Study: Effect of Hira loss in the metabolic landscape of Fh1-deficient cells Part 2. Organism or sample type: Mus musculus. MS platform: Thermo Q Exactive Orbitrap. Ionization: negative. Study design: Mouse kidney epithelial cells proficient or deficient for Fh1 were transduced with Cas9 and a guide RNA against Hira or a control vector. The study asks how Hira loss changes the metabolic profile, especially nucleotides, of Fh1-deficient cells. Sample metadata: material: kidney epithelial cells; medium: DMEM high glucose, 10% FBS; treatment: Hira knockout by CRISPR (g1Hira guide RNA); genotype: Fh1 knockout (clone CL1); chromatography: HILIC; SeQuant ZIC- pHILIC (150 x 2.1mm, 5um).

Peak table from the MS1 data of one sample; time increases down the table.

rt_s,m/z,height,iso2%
75,854.593,4.8e5,-
75,779.565,3.7e5,-
75,864.541,2.7e5,-
75,311.296,2.4e5,-
75,740.525,2.2e5,-
75,896.603,2.2e5,-
75,577.357,1.9e5,-
75,838.525,1.9e5,-
75,880.608,1.5e5,-
75,878.593,1.4e5,-
75,337.206,1.3e5,-
75,559.346,1.2e5,-
75,752.555,1.2e5,-
75,321.211,1.2e5,-
75,90.955,9.3e4,-
76,766.525,7.7e5,-
76,327.233,6.2e5,-
76,828.578,5.7e5,-
76,832.572,5.1e5,-
76,750.546,5.0e5,-
76,802.562,4.9e5,-
76,894.589,4.1e5,-
76,806.592,4.1e5,-
76,778.525,4.0e5,28
76,305.249,3.0e5,-
76,329.249,3.0e5,-
76,303.200,2.8e5,-
76,433.141,2.6e5,-
76,788.509,2.3e5,-
76,874.618,2.3e5,-
76,353.201,1.8e5,-
76,716.525,1.5e5,-
76,830.556,1.3e5,-
76,712.494,1.3e5,-
76,402.135,1.1e5,-
76,329.270,1.0e5,-
76,646.455,1.0e5,-
76,699.497,9.9e4,-
77,354.248,6.7e5,-
77,826.562,4.7e5,-
77,852.577,4.7e5,-
77,869.575,4.6e5,-
77,299.259,4.3e5,-
77,764.565,4.2e5,-
77,279.233,3.9e5,-
77,309.280,3.3e5,-
77,735.531,2.3e5,-
77,415.344,2.0e5,-
77,800.547,1.8e5,-
77,313.105,1.7e5,-
77,509.289,1.5e5,-
77,643.436,1.4e5,-
79,778.562,7.8e5,-
79,250.145,7.5e5,-
79,275.169,6.3e5,-
79,341.306,5.8e5,-
79,297.244,5.3e5,-
79,271.228,3.6e5,-
79,269.213,3.4e5,-
79,247.170,3.2e5,-
79,303.233,3.1e5,-
79,342.248,2.1e5,-
79,322.185,1.9e5,-
79,314.217,1.7e5,-
79,307.195,1.6e5,-
79,358.243,1.4e5,-
79,449.136,1.3e5,-
79,673.482,1.2e5,-
79,225.186,1.1e5,-
79,355.286,1.0e5,-
80,269.132,1.1e6,-
80,241.218,9.5e5,-
80,343.171,6.7e5,-
80,395.223,5.8e5,-
80,258.153,4.9e5,-
80,389.328,4.6e5,-
80,251.096,4.1e5,-
80,761.548,4.1e5,-
80,805.544,2.5e5,-
80,349.145,2.2e5,-
80,307.265,2.1e5,-
80,238.072,2.0e5,-
80,267.233,2.0e5,-
80,807.596,2.0e5,-
80,598.309,1.8e5,-
80,665.384,1.8e5,-
80,645.451,1.7e5,-
80,280.137,1.4e5,-
80,869.535,1.4e5,-
81,763.562,1.1e6,-
81,621.306,6.7e5,-
81,236.106,6.6e5,-
81,404.151,6.5e5,-
81,689.428,4.2e5,-
81,329.235,3.4e5,-
81,231.175,3.0e5,-
81,239.129,2.8e5,-
81,357.149,2.4e5,-
81,279.161,2.4e5,-
81,315.254,2.1e5,-
